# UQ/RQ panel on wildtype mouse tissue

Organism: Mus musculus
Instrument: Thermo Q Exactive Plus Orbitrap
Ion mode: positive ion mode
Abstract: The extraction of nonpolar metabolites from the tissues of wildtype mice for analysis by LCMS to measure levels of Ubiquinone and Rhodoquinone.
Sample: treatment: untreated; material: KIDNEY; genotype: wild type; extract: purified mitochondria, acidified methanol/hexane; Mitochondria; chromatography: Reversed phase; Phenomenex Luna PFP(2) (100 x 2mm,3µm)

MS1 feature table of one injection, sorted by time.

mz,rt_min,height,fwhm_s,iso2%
805.467,9.73,8.9e4,2,-
985.376,9.73,8.1e4,1,106
907.941,9.73,7.8e4,1,-
820.948,9.73,7.6e4,2,-
859.959,9.73,7.5e4,1,-
795.999,9.73,7.0e4,1,-
858.737,9.73,7.0e4,4,-
930.431,9.73,6.9e4,1,-
939.422,9.73,6.9e4,1,-
913.942,9.73,5.8e4,1,-
604.356,9.73,5.2e4,3,-
820.012,9.73,1.2e5,3,-
869.982,9.73,1.1e5,2,-
969.385,9.73,1.1e5,1,-
882.457,9.73,9.7e4,1,-
950.749,9.73,9.3e4,2,-
839.464,9.73,9.0e4,1,-
874.968,9.73,8.9e4,2,-
876.979,9.73,7.1e4,2,-
942.929,9.73,6.4e4,1,-
811.015,9.73,6.2e4,4,-
976.772,9.73,5.5e4,3,-
933.939,9.73,5.4e4,1,-
787.013,9.73,5.2e4,2,-
825.954,9.73,4.7e4,2,-
600.352,9.73,3.8e4,1,-
780.004,9.73,3.8e4,1,-
877.480,9.73,1.3e5,3,-
899.455,9.73,1.2e5,2,-
854.966,9.73,1.2e5,2,-
828.029,9.73,1.1e5,3,-
932.443,9.73,9.4e4,1,-
861.959,9.73,8.6e4,1,-
988.396,9.73,8.0e4,1,-
977.403,9.73,6.8e4,1,-
910.936,9.73,6.6e4,2,-
936.519,9.73,6.3e4,1,-
718.560,9.73,6.2e4,2,-
984.400,9.73,6.1e4,3,-
998.401,9.73,5.7e4,3,-
938.521,9.73,5.6e4,2,-
939.944,9.73,5.4e4,2,-
993.405,9.73,5.3e4,2,-
932.946,9.73,5.1e4,2,-
613.866,9.73,4.4e4,2,-
847.958,9.73,1.2e5,2,-
846.956,9.73,1.1e5,2,-
835.966,9.73,9.1e4,1,-
918.460,9.73,9.0e4,2,-
906.460,9.73,8.5e4,1,-
822.930,9.73,8.2e4,2,-
872.714,9.73,8.0e4,4,-
935.429,9.73,8.0e4,1,-
893.966,9.73,7.2e4,2,-
840.959,9.73,7.0e4,2,-
605.868,9.73,7.0e4,1,-
928.954,9.73,6.8e4,1,-
940.940,9.73,6.7e4,2,-
603.201,9.73,6.7e4,2,-
614.363,9.73,6.6e4,2,-
790.018,9.73,6.6e4,1,-
899.943,9.73,6.5e4,1,-
955.403,9.73,5.9e4,1,-
896.963,9.73,5.7e4,1,-
926.948,9.73,5.5e4,2,-
943.929,9.73,5.5e4,1,-
924.948,9.73,5.3e4,1,-
953.943,9.73,4.7e4,1,-
791.015,9.74,1.3e5,3,-
878.983,9.74,1.3e5,3,-
794.997,9.74,1.2e5,3,-
900.467,9.74,1.2e5,3,-
915.435,9.74,1.1e5,2,-
931.454,9.74,1.1e5,2,-
854.976,9.74,1.1e5,2,-
882.446,9.74,1.1e5,1,-
802.014,9.74,1.1e5,3,-
917.430,9.74,9.6e4,1,-
803.008,9.74,9.2e4,3,-
873.970,9.74,9.1e4,2,-
830.991,9.74,8.2e4,2,-
985.399,9.74,7.3e4,1,-
698.407,9.74,6.9e4,2,-
892.987,9.74,6.9e4,1,-
817.474,9.74,6.8e4,1,-
973.408,9.74,6.3e4,2,-
605.359,9.74,6.2e4,1,-
796.010,9.74,6.2e4,1,-
899.959,9.74,6.0e4,2,-
716.545,9.74,5.4e4,5,-
813.033,9.74,5.2e4,2,-
915.961,9.74,5.1e4,2,-
951.931,9.74,4.9e4,1,-
771.991,9.74,4.6e4,1,-
903.495,9.74,1.3e5,2,-
890.464,9.74,1.2e5,2,-
856.968,9.74,1.2e5,3,-
927.482,9.74,1.2e5,2,-
797.000,9.74,9.8e4,2,-
860.968,9.74,9.4e4,2,-
